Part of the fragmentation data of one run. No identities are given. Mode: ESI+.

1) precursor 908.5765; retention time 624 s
70-100%: [226.9498]
30-70%: [158.9631 704.6146]
10-30%: [705.6124]
0-10%: [299.0634 355.0695 359.0301 373.0991 705.4932 706.6294 836.6503 837.6082 840.4854]

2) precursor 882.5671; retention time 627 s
70-100%: [158.9645 226.9544]
30-70%: [678.6036]
10-30%: [678.4986 679.5997]
0-10%: [200.9581 203.0341 227.9610 228.9483 646.5205 680.6104 700.5962 879.7542 880.6520]

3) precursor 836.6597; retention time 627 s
70-100%: [704.6143 836.6654]
10-30%: [705.6033]
0-10%: [125.1347 146.9802 158.9702 265.1553 633.5675 678.5641 700.6285 704.4847]

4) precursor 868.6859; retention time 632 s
70-100%: [868.6866]
10-30%: [226.9537]
0-10%: [148.9185 216.9256 324.8940 430.2952 704.5358 704.6271 866.6702]

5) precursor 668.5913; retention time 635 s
70-100%: [668.5898]
10-30%: [226.9511 264.2705]
0-10%: [158.9610 227.9406 265.2664 282.2837 312.3142 602.9860 666.6065]

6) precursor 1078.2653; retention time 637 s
70-100%: [1078.2683]
30-70%: [226.9480 355.0615]
10-30%: [158.9620 167.0579 299.0511 300.0716 356.0763 357.0681 358.0524 359.0165 371.0971 373.0865 431.0857]

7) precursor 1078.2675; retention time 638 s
70-100%: [1078.2697]
30-70%: [355.0674 356.0704]
10-30%: [226.9521 299.0588 300.0622 357.0636 359.0314 360.0315 361.0237 371.0983 372.1007 373.0996 429.0855]

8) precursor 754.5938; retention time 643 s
70-100%: [686.6094]
30-70%: [687.6118]
10-30%: [686.5037 688.6215]
0-10%: [158.9615 616.5145 616.5703 617.5712 619.5113 620.5206 685.5892 688.5739 689.6265 710.3530]

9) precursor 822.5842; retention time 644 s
70-100%: [686.6084]
30-70%: [158.9661 687.6093]
10-30%: [688.6162]
0-10%: [254.9788 398.3972 546.2989 684.5825 686.4570 689.5610 689.6046 820.6682]

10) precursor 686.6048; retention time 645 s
70-100%: [686.6059]
10-30%: [619.5231]
0-10%: [158.9672 302.1512 303.0246 303.1007 317.2043 361.2542 504.0323 616.5593 617.5641 618.5183 620.5297 621.5546]

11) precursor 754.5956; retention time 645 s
70-100%: [686.6006]
30-70%: [687.6131]
10-30%: [688.6166]
0-10%: [452.3482 616.5637 619.4716 619.5226 620.5378 686.3690 686.4257 687.4886 688.5193 689.6259 708.5609]

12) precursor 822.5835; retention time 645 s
70-100%: [686.6045]
30-70%: [687.6093]
10-30%: [688.6167]
0-10%: [158.9623 226.9501 686.3626 686.4566 687.3602 687.4286 688.4752 689.5410 689.6152]

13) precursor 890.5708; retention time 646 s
70-100%: [158.9645 226.9502]
30-70%: [686.6082]
10-30%: [687.6003 688.5918]
0-10%: [687.4829 802.9285 889.0211]

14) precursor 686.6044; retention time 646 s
70-100%: [686.6058]
0-10%: [128.9564 239.0905 317.2072 616.5593 619.3690 619.4082 619.5247 620.5431 684.5353]

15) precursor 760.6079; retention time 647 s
70-100%: [692.6152]
30-70%: [693.6237]
10-30%: [688.6213 689.6255 692.5103 694.6060]
0-10%: [184.0793 362.2572 690.6339 691.6155 694.3994 694.5605 694.6586 714.6175]

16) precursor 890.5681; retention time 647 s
70-100%: [158.9664 226.9526]
30-70%: [686.6136]
10-30%: [687.5947 687.6102 688.5985]
0-10%: [158.9303 161.0277 218.9199 227.9576 230.2492 686.4742 687.5125 688.5448]

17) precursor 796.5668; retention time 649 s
70-100%: [660.5919]
30-70%: [661.5894]
10-30%: [662.5861]
0-10%: [115.0727 134.0153 135.0138 264.2599 660.3875 660.4406 661.5095 663.6213 664.5551]

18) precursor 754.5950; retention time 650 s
70-100%: [686.6072]
30-70%: [687.6101 688.6187]
0-10%: [452.3499 686.4379 687.4991 689.6221 692.6138 708.5933 709.5759]

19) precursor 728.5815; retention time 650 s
70-100%: [660.5923]
30-70%: [661.5958]
10-30%: [662.5977]
0-10%: [660.4429 661.4801 663.6101 682.5969 685.4254 686.4145]

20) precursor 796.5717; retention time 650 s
70-100%: [660.5919]
30-70%: [661.5977]
10-30%: [662.6006]
0-10%: [134.9939 147.9904 660.4124 661.4816 662.4519 663.0828 663.5918 663.6189 664.4482]

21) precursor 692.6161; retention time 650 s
70-100%: [692.6116]
10-30%: [688.6246 689.6174]
0-10%: [142.9433 264.2653 690.6342]

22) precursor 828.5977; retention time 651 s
70-100%: [692.6193]
30-70%: [693.6147]
10-30%: [660.6016 688.5569 688.6201 692.4980 693.5532 694.6304]
0-10%: [163.0022 264.2725 660.5590 661.5768 662.5975 689.6060]

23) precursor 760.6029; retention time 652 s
70-100%: [692.6147]
30-70%: [693.6196]
10-30%: [689.6199]
0-10%: [359.0258 361.9970 688.6231 689.4996 690.5646 690.6415 694.6266 695.6370 714.5671 714.6017 715.5968]

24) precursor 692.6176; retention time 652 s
70-100%: [692.6177]
10-30%: [689.6212 690.6163]
0-10%: [158.9384 292.2937 570.0240 688.5784 689.4191]

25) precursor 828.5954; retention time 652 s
70-100%: [692.6138]
30-70%: [693.6215]
10-30%: [660.5560 660.5953 688.6326 694.6270]
0-10%: [264.2565 661.6122 689.6055 690.5973 693.4422 693.5005]

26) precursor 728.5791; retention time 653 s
70-100%: [660.5898]
30-70%: [661.5928]
10-30%: [662.6026]
0-10%: [660.4623 663.5502 663.6071 682.5259 682.5760 683.5936 685.4469 686.4326]

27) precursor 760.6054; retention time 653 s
70-100%: [692.6146]
30-70%: [693.6187]
10-30%: [167.0554 239.0951 299.0563 300.0595 359.0228 689.6342 694.6226]
0-10%: [225.0428 355.0695 688.6371 690.6177 693.5273]

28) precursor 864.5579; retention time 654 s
70-100%: [158.9633 226.9510 660.5871]
10-30%: [226.9037 661.5795 662.5942]
0-10%: [158.9248 227.9477 660.4877 662.5324 663.5802 663.6042 682.5541 694.6107]

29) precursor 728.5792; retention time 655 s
70-100%: [660.5934]
30-70%: [661.5936 662.6007]
0-10%: [660.3452 660.3779 660.4097 661.4673 662.4600 663.6042 682.5742 685.4402]

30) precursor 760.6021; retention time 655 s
70-100%: [692.6226]
30-70%: [693.6209]
10-30%: [167.0582 225.0424 239.0965 299.0582 355.0711 359.0294 415.0387 688.6211 694.6179]
0-10%: [429.0864 430.0799 689.6153]

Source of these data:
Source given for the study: animalia
Instrument: maXis
Preparation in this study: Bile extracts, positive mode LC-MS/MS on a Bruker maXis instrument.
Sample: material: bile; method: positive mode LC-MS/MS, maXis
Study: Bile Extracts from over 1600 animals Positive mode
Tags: Bile Acids, Animals, Bile Salts
Repository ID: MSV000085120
